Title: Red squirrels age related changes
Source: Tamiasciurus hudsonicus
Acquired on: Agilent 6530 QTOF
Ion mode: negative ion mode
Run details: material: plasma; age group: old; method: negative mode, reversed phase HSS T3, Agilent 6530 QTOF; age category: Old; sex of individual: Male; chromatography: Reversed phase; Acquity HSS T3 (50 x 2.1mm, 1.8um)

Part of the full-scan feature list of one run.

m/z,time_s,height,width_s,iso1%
164.931,23,1.4e3,5,-
255.822,29,5.7e3,3,-
195.810,29,2.6e3,3,-
259.815,29,1.7e3,3,-
164.835,30,4.0e3,3,-
197.807,30,3.0e3,3,-
262.931,30,2.9e3,3,-
148.949,30,8.2e3,3,14
114.989,30,4.5e3,5,-
161.045,30,1.4e3,8,-
170.870,31,3.1e3,2,-
216.937,31,2.9e3,3,-
352.913,31,3.2e3,2,-
408.933,31,2.9e3,2,-
145.098,31,1.7e3,2,-
514.892,32,2.3e3,2,-
446.905,32,2.0e3,2,-
310.931,32,1.6e3,3,-
621.010,32,4.3e3,3,-
688.997,32,4.0e3,3,-
553.023,32,3.6e3,3,-
485.035,32,3.6e3,3,-
417.047,32,3.0e3,3,-
349.060,32,2.9e3,3,-
426.923,32,1.4e3,3,-
332.921,33,6.1e3,3,-
580.866,34,6.7e3,2,-
648.852,34,5.5e3,3,-
716.842,34,4.0e3,3,-
376.904,34,8.3e3,2,-
550.779,34,7.6e3,2,-
172.941,34,5.1e3,2,-
472.763,35,7.2e3,2,-
530.721,35,5.9e3,2,-
474.761,35,5.4e3,2,-
470.766,35,5.1e3,2,-
532.718,35,4.6e3,2,-
490.738,35,1.5e3,2,-
580.649,35,6.4e3,2,-
222.049,35,6.0e3,2,-
348.815,35,5.9e3,2,-
578.652,35,5.8e3,2,-
464.732,35,5.1e3,2,-
522.690,35,4.9e3,2,-
162.912,35,4.8e3,2,-
520.694,35,4.8e3,2,-
406.772,35,4.0e3,2,-
110.861,37,1.5e3,3,-
108.864,38,1.7e3,4,-
159.033,41,4.0e3,4,-
201.990,41,4.2e3,6,-
268.801,42,8.1e3,3,-
210.843,42,5.8e3,3,-
61.990,42,5.5e3,3,-
260.984,42,5.3e3,3,-
266.805,42,5.0e3,3,-
270.799,42,5.0e3,3,-
142.994,42,3.3e3,4,-
326.760,42,2.8e3,3,-
122.986,42,2.1e3,3,-
328.757,42,1.9e3,3,-
272.798,42,1.8e3,3,-
435.125,42,8.2e3,4,-
267.072,42,7.2e3,4,-
284.913,42,6.5e3,3,-
116.034,42,6.0e3,3,-
356.984,42,5.4e3,3,-
116.071,42,5.4e3,7,-
342.871,42,4.7e3,4,-
340.874,42,4.7e3,3,-
400.830,42,2.8e3,3,-
57.036,42,2.4e3,4,-
126.905,42,2.4e3,4,-
398.830,42,2.2e3,4,-
197.021,42,1.6e3,5,-
118.051,42,1.6e3,5,-
195.937,42,1.3e3,7,-
982.991,43,2.5e3,11,-
96.923,43,4.3e3,4,-
176.993,43,2.6e3,7,-
158.045,44,7.7e3,4,-
174.041,44,7.5e3,4,-
201.802,44,4.9e3,6,-
338.109,44,2.2e3,4,-
402.116,44,2.1e3,5,-
62.992,44,1.5e3,5,-
260.884,44,1.3e3,4,-
448.992,44,7.0e3,2,-
272.960,44,6.2e3,3,-
388.876,44,3.2e3,3,-
213.002,44,2.8e3,4,-
324.986,44,2.5e3,3,-
193.816,44,2.5e3,6,-
506.949,44,1.9e3,2,-
411.019,44,1.8e3,3,-
522.935,44,1.7e3,3,-
358.043,44,1.6e3,3,-
619.029,44,1.6e3,2,-
524.977,45,3.9e3,4,24
546.959,45,2.9e3,3,-
